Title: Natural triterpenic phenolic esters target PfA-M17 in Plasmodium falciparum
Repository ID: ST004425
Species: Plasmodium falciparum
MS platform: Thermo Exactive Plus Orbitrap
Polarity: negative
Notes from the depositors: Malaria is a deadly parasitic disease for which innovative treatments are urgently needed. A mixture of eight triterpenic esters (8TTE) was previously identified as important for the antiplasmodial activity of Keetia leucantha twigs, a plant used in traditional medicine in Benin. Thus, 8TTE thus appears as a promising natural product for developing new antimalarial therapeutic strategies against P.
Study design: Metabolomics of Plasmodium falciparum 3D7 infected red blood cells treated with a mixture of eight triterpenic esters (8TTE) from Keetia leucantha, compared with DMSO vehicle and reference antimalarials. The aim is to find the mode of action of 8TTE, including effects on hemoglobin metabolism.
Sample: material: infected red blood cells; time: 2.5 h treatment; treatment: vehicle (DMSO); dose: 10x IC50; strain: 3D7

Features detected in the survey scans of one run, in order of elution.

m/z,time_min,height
155.001,0.14,7.6e5
116.928,0.17,7.5e5
96.969,0.25,5.5e5
116.928,0.26,7.7e5
116.928,0.28,8.4e5
96.969,0.39,5.6e5
116.928,0.57,9.7e5
96.969,0.57,5.4e5
155.001,0.67,8.6e5
116.928,0.70,1.0e6
116.928,0.77,1.1e6
236.991,0.81,1.1e6
176.980,0.81,6.5e5
359.014,0.81,4.4e5
343.036,0.82,4.6e6
425.039,0.83,7.0e5
284.028,0.84,5.9e5
507.042,0.84,5.9e5
365.030,0.85,3.4e6
169.048,0.85,7.5e5
447.033,0.86,3.0e6
529.036,0.86,8.7e5
141.013,0.87,5.4e5
116.928,0.89,5.3e5
143.020,0.92,1.3e6
169.048,0.95,8.1e5
141.014,0.97,1.6e6
141.028,0.97,5.6e5
119.035,1.01,4.9e5
141.013,1.03,1.5e6
141.028,1.03,8.5e5
140.970,1.05,5.8e5
201.025,1.06,1.4e6
140.970,1.09,7.3e5
141.004,1.10,1.0e6
141.029,1.10,5.2e5
140.998,1.11,4.7e5
141.034,1.11,4.4e5
201.025,1.13,1.5e6
141.032,1.13,5.9e5
